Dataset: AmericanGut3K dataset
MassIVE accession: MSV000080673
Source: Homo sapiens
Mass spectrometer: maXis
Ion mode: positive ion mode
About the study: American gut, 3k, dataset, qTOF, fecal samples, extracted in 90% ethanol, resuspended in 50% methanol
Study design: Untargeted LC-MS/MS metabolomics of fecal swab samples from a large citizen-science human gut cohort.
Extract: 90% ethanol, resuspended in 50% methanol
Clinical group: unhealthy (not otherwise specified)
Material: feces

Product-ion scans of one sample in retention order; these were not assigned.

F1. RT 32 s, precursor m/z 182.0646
91.0535	0.05,
119.0490	0.18,
121.0640	0.03,
123.0437	0.34,
136.0752	1.00,
137.0774	0.06,
147.0442	0.10,
165.0542	0.99,
166.0602	0.03

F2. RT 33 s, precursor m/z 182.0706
119.0485	0.12,
123.0432	0.28,
136.0756	1.00,
137.0788	0.04,
147.0440	0.11,
165.0540	0.85,
166.0537	0.03

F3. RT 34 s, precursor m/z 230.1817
84.0806	0.05,
91.0567	0.04,
98.0616	0.04,
100.0756	0.34,
101.0754	0.06,
114.0673	0.13,
121.9715	0.04,
145.0231	0.05,
173.0947	0.04,
182.0592	0.06,
182.0841	0.04,
184.1423	0.03,
195.1112	0.04,
196.1163	0.05,
201.0013	0.04,
212.1609	0.03,
212.1828	0.07,
213.0855	0.05,
213.1824	0.03,
214.1166	0.05,
215.1244	0.05,
219.0252	0.05,
225.0248	0.04,
230.1853	1.00

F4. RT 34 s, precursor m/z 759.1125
121.0637	0.43,
122.0646	0.04,
138.0901	0.23,
245.9328	0.05,
247.9296	0.04,
289.9417	0.05,
331.9556	0.05,
414.0003	0.03,
540.0063	0.05,
543.9832	0.03,
558.0189	0.05,
622.0276	1.00,
623.0282	0.09,
624.0433	0.06

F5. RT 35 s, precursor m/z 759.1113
121.0638	0.33,
138.0912	0.36,
290.9239	0.05,
393.9726	0.04,
457.9886	0.05,
540.0134	0.05,
558.0103	0.04,
622.0274	1.00,
623.0345	0.21

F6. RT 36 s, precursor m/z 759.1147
121.0638	0.29,
138.0908	0.53,
139.0933	0.06,
274.9310	0.03,
331.9439	0.04,
477.9949	0.03,
540.0032	0.07,
558.0245	0.04,
622.0286	1.00,
623.0291	0.16,
624.0253	0.04

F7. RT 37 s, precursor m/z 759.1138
121.0638	0.23,
138.0906	0.39,
139.0949	0.03,
540.0115	0.04,
622.0287	1.00,
623.0308	0.26

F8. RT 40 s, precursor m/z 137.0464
110.0343	0.06,
112.0871	0.15,
114.0877	0.08,
121.0649	1.00,
137.0427	0.91

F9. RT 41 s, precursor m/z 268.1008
129.1037	0.04,
133.0153	0.04,
133.0433	0.04,
136.0617	0.14,
137.0457	1.00,
138.0504	0.06,
152.0546	0.34,
153.0583	0.13,
180.9383	0.04,
191.0213	0.03,
198.0065	0.04,
204.1325	0.05,
204.9828	0.04,
212.0018	0.03,
248.0560	0.04

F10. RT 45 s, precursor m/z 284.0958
133.0476	0.07,
133.0833	0.05,
135.0278	0.17,
135.1135	0.05,
137.0754	0.06,
139.9657	0.05,
152.0009	0.06,
152.0564	1.00,
153.0402	0.11,
153.0593	0.04,
159.9688	0.08,
165.9702	0.06,
166.0872	0.03,
167.9809	0.05,
168.0672	0.05,
183.0744	0.05,
198.0064	0.06,
213.9820	0.03,
221.1245	0.05,
245.0300	0.04,
260.0439	0.11,
282.1444	0.03

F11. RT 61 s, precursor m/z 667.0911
227.0950	0.06,
227.9260	0.12,
232.9236	0.05,
236.8835	0.06,
244.9427	0.06,
249.9019	0.06,
250.9262	0.07,
266.9109	0.08,
278.9435	0.08,
287.9452	0.06,
329.9597	0.06,
373.9629	0.18,
378.9754	0.09,
391.9755	0.06,
393.9669	0.05,
403.0746	0.06,
410.0917	0.10,
411.4754	0.07,
426.8439	0.06,
445.5053	0.08,
452.0104	0.06,
475.9550	0.05,
477.0049	0.06,
486.8766	0.06,
523.1960	0.06,
540.0079	0.05,
543.1127	0.08,
587.7199	0.09,
613.8508	0.06,
622.0227	1.00,
622.1685	0.05,
622.9681	0.07,
623.0388	0.12,
627.0472	0.07,
629.0823	0.06,
646.5984	0.07

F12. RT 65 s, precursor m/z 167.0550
84.9604	0.04,
120.0804	1.00,
121.0849	0.12,
149.0603	0.04,
167.0566	0.09
